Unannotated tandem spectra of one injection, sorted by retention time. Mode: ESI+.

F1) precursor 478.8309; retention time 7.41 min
113.041: 15
133.093: 20
157.920: 15
165.117: 12
199.120: 12
210.120: 12
239.241: 18
255.229: 29
283.260: 100
284.270: 22
321.121: 14
357.267: 13
476.416: 18
477.324: 18

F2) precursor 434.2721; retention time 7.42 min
83.089: 7
133.084: 6
174.073: 9
196.085: 20
197.017: 8
198.992: 9
210.994: 9
213.005: 7
218.100: 7
229.000: 15
283.263: 28
324.208: 8
355.283: 10
434.275: 100

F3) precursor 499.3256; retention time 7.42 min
133.091: 6
141.091: 3
155.102: 3
171.107: 3
191.039: 4
261.252: 5
283.263: 22
284.263: 4
343.254: 4
381.301: 4
387.266: 5
479.324: 4
497.382: 18
499.322: 100

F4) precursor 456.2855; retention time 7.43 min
137.010: 26
163.032: 11
165.094: 10
205.920: 10
207.056: 13
221.144: 10
223.110: 9
277.100: 14
283.266: 35
284.280: 14
324.688: 9
336.350: 11
453.190: 13
456.286: 100

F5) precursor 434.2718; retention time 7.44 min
89.059: 12
98.986: 9
174.074: 8
179.000: 9
180.982: 10
194.996: 13
213.007: 23
214.986: 14
229.002: 19
241.104: 8
277.096: 11
283.264: 14
432.310: 8
434.273: 100

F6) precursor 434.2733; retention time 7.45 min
161.069: 15
180.980: 15
194.995: 24
196.974: 17
197.015: 41
198.011: 16
213.008: 45
214.010: 19
229.001: 21
255.229: 18
283.263: 24
284.264: 16
377.271: 18
434.275: 100

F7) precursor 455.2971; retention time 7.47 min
137.011: 6
150.134: 3
150.973: 3
169.111: 4
171.012: 4
199.002: 3
370.278: 4
387.264: 4
391.301: 5
416.253: 4
453.253: 5
453.284: 4
453.326: 9
455.298: 100

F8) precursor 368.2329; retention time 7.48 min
152.055: 6
163.026: 9
189.042: 5
196.087: 16
207.053: 5
208.059: 4
212.145: 8
240.112: 8
277.096: 15
321.128: 9
335.651: 6
353.010: 4
359.787: 9
368.233: 100

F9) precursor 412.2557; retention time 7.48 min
158.991: 5
174.076: 10
189.046: 4
190.970: 4
218.100: 7
251.079: 12
275.088: 5
283.247: 6
284.265: 5
321.121: 6
359.288: 5
385.855: 4
410.476: 8
412.261: 100

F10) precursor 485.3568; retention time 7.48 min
133.083: 8
155.020: 8
171.012: 10
221.138: 7
241.121: 7
309.272: 7
336.324: 14
357.232: 8
472.988: 7
475.938: 7
483.264: 7
483.327: 8
483.353: 14
485.358: 100

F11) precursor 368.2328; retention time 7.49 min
161.065: 3
163.028: 2
174.075: 3
183.080: 3
196.084: 4
207.054: 3
221.149: 3
233.070: 5
240.114: 4
249.119: 3
277.092: 4
283.259: 5
321.122: 3
368.232: 100

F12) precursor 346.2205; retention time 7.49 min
77.007: 7
145.016: 5
145.104: 6
161.066: 6
163.028: 14
174.068: 5
205.035: 6
221.141: 6
227.106: 8
233.072: 6
261.101: 7
283.265: 8
284.267: 6
346.219: 100

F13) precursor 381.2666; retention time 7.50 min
77.006: 23
131.061: 18
140.987: 18
145.042: 18
161.077: 18
227.137: 11
240.010: 14
283.273: 11
311.278: 14
329.289: 22
330.294: 11
363.317: 17
374.790: 11
381.263: 100

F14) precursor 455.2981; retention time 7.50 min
97.026: 7
98.980: 5
151.118: 6
153.004: 9
155.017: 7
170.045: 7
207.093: 5
223.116: 13
269.898: 6
310.292: 7
337.317: 6
369.290: 7
453.325: 9
455.301: 100

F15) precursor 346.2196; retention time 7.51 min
106.987: 8
139.046: 8
161.066: 17
218.104: 11
218.769: 6
227.105: 6
233.066: 7
249.066: 5
251.082: 11
277.095: 7
283.267: 18
322.128: 7
331.228: 6
346.221: 100

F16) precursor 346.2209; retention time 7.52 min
139.053: 7
152.058: 4
163.033: 4
174.074: 10
182.184: 4
196.080: 9
232.065: 6
233.072: 4
251.083: 6
277.100: 10
283.258: 10
291.083: 4
324.200: 4
346.220: 100

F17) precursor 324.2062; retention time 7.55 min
131.095: 4
161.055: 6
181.036: 5
205.097: 10
207.055: 7
218.133: 4
233.070: 5
277.093: 5
278.109: 5
283.263: 15
284.271: 8
295.111: 5
321.109: 7
324.206: 100

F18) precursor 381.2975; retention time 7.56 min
111.034: 3
128.031: 4
265.152: 4
303.267: 9
321.281: 4
329.278: 6
351.798: 5
352.295: 3
361.314: 7
364.324: 4
365.270: 4
365.300: 4
379.322: 5
381.298: 100

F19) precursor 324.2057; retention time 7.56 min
87.044: 26
152.057: 11
161.059: 9
174.074: 14
183.077: 9
196.078: 12
205.093: 37
225.061: 14
251.076: 20
277.094: 38
283.263: 64
306.368: 14
321.123: 15
324.205: 100

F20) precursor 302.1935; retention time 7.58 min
82.945: 7
135.051: 8
140.114: 12
183.082: 46
189.045: 15
233.076: 8
251.078: 9
259.291: 9
277.097: 24
283.263: 33
284.262: 23
286.246: 7
300.256: 7
302.194: 100

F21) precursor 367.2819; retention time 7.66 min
83.080: 6
123.114: 6
136.120: 5
138.054: 5
184.127: 6
189.127: 6
193.084: 7
205.013: 6
273.259: 8
341.231: 5
343.893: 6
351.266: 6
365.170: 6
367.281: 100

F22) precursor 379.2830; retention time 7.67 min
129.046: 17
145.045: 13
227.118: 24
279.073: 15
282.337: 18
301.079: 14
323.920: 17
347.284: 12
349.178: 15
363.317: 52
377.148: 25
377.233: 14
377.298: 14
379.280: 100

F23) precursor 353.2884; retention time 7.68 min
75.026: 8
77.005: 9
99.063: 8
113.075: 6
117.074: 12
131.089: 16
145.103: 6
147.083: 9
313.290: 25
314.293: 6
331.303: 100
332.307: 15
349.316: 10
353.284: 24

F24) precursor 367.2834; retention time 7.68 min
83.085: 12
149.023: 10
159.119: 8
171.135: 8
197.008: 8
211.133: 10
215.145: 10
217.128: 10
233.075: 11
285.016: 8
288.209: 9
336.255: 8
344.262: 11
367.286: 100

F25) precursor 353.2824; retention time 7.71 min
75.027: 15
77.008: 10
95.016: 12
99.063: 11
113.075: 9
117.073: 11
131.089: 14
295.285: 5
313.292: 34
314.298: 10
331.302: 100
332.305: 19
349.316: 15
353.285: 35

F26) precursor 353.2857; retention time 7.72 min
75.025: 20
77.005: 13
79.021: 8
89.040: 8
99.062: 9
113.077: 8
117.072: 15
131.087: 12
147.083: 14
313.289: 27
331.301: 100
332.307: 34
349.315: 27
353.281: 49

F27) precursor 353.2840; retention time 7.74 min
75.029: 14
77.006: 17
85.101: 8
113.078: 10
117.075: 11
131.088: 13
147.084: 8
295.283: 15
313.294: 25
314.299: 6
331.303: 100
332.304: 21
349.308: 8
353.286: 56

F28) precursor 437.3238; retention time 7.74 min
89.062: 7
98.985: 6
169.035: 4
173.132: 5
179.107: 4
198.784: 5
200.987: 5
214.010: 4
216.005: 7
221.060: 4
235.204: 4
435.209: 4
435.305: 7
437.326: 100

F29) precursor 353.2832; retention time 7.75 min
75.027: 7
77.005: 6
95.014: 7
99.062: 9
113.078: 8
117.074: 6
131.088: 11
147.082: 6
295.285: 5
313.294: 26
331.303: 100
332.305: 14
349.316: 10
353.288: 33

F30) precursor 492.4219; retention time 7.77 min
121.018: 13
137.009: 9
153.062: 10
155.019: 12
171.015: 39
172.019: 12
223.116: 15
235.127: 10
238.071: 10
239.115: 20
391.304: 20
475.400: 100
476.402: 41
490.298: 9

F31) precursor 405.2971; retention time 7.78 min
96.094: 9
105.053: 13
123.118: 8
153.002: 10
159.117: 8
163.111: 10
166.090: 9
171.006: 10
213.076: 9
227.066: 8
357.230: 13
382.792: 9
403.315: 12
405.292: 100

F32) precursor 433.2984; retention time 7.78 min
164.986: 14
178.995: 9
194.997: 29
197.011: 28
198.994: 14
210.988: 16
213.005: 23
214.008: 10
214.988: 18
229.003: 37
267.089: 12
281.104: 9
309.278: 12
433.299: 100

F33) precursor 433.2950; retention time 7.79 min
98.985: 15
164.983: 11
178.999: 12
180.983: 12
194.997: 29
197.010: 19
198.973: 14
198.994: 14
210.992: 12
213.007: 58
229.001: 39
281.103: 13
309.276: 12
433.298: 100

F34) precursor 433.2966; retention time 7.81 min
98.984: 18
179.000: 32
180.978: 13
194.995: 40
196.977: 13
197.010: 49
199.000: 16
213.007: 40
214.005: 12
214.985: 26
229.002: 41
247.014: 11
414.343: 11
433.298: 100

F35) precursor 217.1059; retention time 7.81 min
129.995: 5
146.984: 5
158.104: 6
164.070: 6
174.181: 6
201.088: 5
212.143: 8
213.146: 7
217.104: 100

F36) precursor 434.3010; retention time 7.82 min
98.984: 47
179.002: 41
180.977: 34
194.994: 51
197.013: 53
198.990: 32
211.990: 26
213.007: 100
214.982: 28
229.003: 48
247.015: 17
267.087: 18
415.354: 18
434.300: 79

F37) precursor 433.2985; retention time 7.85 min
164.981: 17
179.001: 34
180.982: 19
194.998: 33
196.978: 22
197.010: 36
198.992: 22
210.995: 14
213.008: 29
214.987: 22
229.003: 31
247.011: 20
281.105: 18
433.297: 100

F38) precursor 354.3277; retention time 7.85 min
75.027: 15
77.006: 23
78.006: 7
95.017: 13
117.075: 16
131.089: 15
132.093: 6
145.104: 6
313.291: 25
331.304: 100
332.305: 31
333.307: 10
349.313: 18
350.321: 6

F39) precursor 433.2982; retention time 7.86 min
155.022: 7
164.987: 7
179.002: 9
180.982: 12
194.996: 25
197.013: 24
198.989: 11
213.006: 20
214.987: 13
229.000: 30
232.995: 8
267.085: 8
431.360: 8
433.298: 100

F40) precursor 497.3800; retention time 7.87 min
81.075: 11
171.016: 22
171.134: 16
210.990: 17
259.137: 12
375.246: 9
475.400: 10
476.443: 10
477.407: 12
494.333: 21
494.438: 11
494.574: 15
495.344: 19
497.381: 100

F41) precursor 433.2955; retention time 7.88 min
164.989: 21
180.981: 19
194.998: 30
196.974: 17
197.011: 56
198.991: 20
210.992: 16
213.008: 55
214.008: 20
214.987: 16
229.002: 35
247.012: 13
414.351: 18
433.298: 100

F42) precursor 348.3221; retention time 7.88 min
81.070: 61
85.049: 59
115.052: 71
116.967: 65
121.014: 73
131.090: 65
174.099: 100
225.138: 65
233.161: 67
239.236: 63
242.134: 78
315.108: 88
331.144: 65
348.325: 63

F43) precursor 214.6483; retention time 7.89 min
99.082: 10
100.019: 11
100.078: 7
104.023: 13
128.065: 9
134.976: 6
159.002: 10
163.145: 10
194.134: 7
203.141: 50
212.146: 100
212.823: 8
212.853: 7

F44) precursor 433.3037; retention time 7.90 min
98.983: 8
164.984: 15
179.001: 31
194.996: 23
197.011: 26
198.990: 14
213.005: 33
214.009: 7
214.987: 37
229.002: 34
231.024: 8
281.109: 10
431.288: 9
433.299: 100

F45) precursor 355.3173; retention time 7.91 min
75.027: 10
77.006: 11
79.021: 5
113.076: 7
117.073: 13
129.075: 6
131.091: 8
295.279: 6
313.294: 19
314.291: 12
331.303: 100
332.304: 28
349.313: 11
353.283: 13

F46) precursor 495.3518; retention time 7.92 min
89.061: 15
121.012: 11
133.086: 31
137.008: 13
153.004: 27
171.015: 17
177.112: 19
223.114: 11
311.295: 100
312.296: 17
475.401: 57
476.400: 25
492.315: 34
492.821: 14

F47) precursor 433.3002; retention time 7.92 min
151.075: 19
178.999: 53
180.980: 25
194.996: 58
197.012: 58
198.991: 29
210.993: 19
213.005: 24
214.006: 21
214.987: 22
229.004: 31
232.998: 19
247.010: 19
433.300: 100

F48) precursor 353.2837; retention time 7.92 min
75.027: 10
77.006: 10
95.015: 6
99.063: 6
103.057: 5
117.074: 10
131.092: 13
295.279: 9
313.291: 29
314.294: 6
331.303: 100
332.305: 21
349.310: 11
353.282: 31

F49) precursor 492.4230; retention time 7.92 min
89.060: 16
121.011: 20
137.008: 20
153.003: 17
155.018: 14
171.015: 43
172.014: 19
223.119: 18
227.202: 13
311.296: 96
391.304: 13
475.399: 100
476.403: 56
477.400: 28

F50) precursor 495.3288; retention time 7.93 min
89.061: 22
133.086: 19
153.003: 17
171.014: 20
177.113: 12
223.119: 10
311.294: 100
312.298: 18
475.401: 54
476.397: 36
477.406: 18
492.314: 46
492.817: 20
495.323: 86

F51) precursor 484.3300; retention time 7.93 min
95.088: 12
171.016: 38
172.995: 12
266.263: 12
271.275: 16
283.259: 16
291.244: 12
311.296: 100
312.299: 38
329.221: 18
365.264: 13
377.256: 13
481.261: 40
482.262: 17

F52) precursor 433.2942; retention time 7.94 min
151.073: 8
164.986: 12
179.001: 24
180.982: 21
194.998: 33
197.013: 45
198.992: 19
210.992: 20
213.006: 40
214.986: 22
229.004: 9
247.011: 12
281.105: 10
433.299: 100

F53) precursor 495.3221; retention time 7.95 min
89.061: 7
121.012: 8
155.022: 7
171.016: 9
283.263: 8
311.294: 50
312.305: 15
391.306: 8
475.397: 29
476.399: 24
477.409: 22
492.314: 23
492.822: 40
495.322: 100

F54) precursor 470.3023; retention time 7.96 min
153.072: 8
189.044: 7
196.086: 8
218.098: 8
240.110: 17
251.085: 11
311.294: 30
312.298: 12
382.253: 8
429.280: 20
433.299: 11
467.378: 38
468.372: 11
470.298: 100

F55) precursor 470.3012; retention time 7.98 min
171.013: 12
196.088: 9
197.010: 7
229.003: 9
233.073: 9
240.113: 11
251.075: 11
277.091: 7
311.293: 19
360.236: 19
433.295: 10
467.372: 24
468.373: 13
470.298: 100

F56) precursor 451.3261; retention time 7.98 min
89.060: 23
133.083: 13
177.113: 18
189.050: 10
196.087: 14
229.003: 12
251.082: 32
277.095: 12
311.294: 73
312.296: 13
448.288: 26
448.745: 10
448.789: 100
449.301: 26

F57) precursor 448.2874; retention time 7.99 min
89.061: 6
133.085: 6
196.088: 12
197.011: 8
207.057: 7
218.099: 7
227.204: 5
240.113: 7
251.081: 6
262.125: 6
277.100: 5
311.300: 21
445.396: 6
448.287: 100

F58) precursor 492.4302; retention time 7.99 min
121.014: 23
122.012: 11
137.010: 35
153.004: 11
155.021: 16
156.020: 12
171.010: 34
173.010: 15
223.118: 22
239.115: 14
311.298: 24
321.117: 10
475.399: 100
476.401: 26

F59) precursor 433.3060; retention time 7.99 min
164.983: 28
179.001: 44
180.981: 32
182.997: 24
194.995: 69
197.013: 53
198.992: 35
210.990: 35
213.006: 100
214.988: 38
215.986: 27
229.000: 54
231.000: 26
267.086: 51

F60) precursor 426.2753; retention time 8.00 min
171.013: 9
174.072: 7
196.086: 10
207.049: 5
218.100: 5
227.200: 4
233.066: 4
251.081: 6
311.297: 10
360.247: 4
360.740: 4
407.300: 11
409.306: 5
426.273: 100

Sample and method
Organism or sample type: Homo sapiens
Instrument: maXis impact HD
Preparation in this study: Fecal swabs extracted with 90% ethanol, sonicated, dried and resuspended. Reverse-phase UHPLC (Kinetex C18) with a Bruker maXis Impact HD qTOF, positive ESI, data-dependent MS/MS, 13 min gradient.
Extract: 90% ethanol-water
Method: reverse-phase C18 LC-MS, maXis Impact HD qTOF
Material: stool (fecal swab)
Project: American Gut Phase 1 - Metabolomics
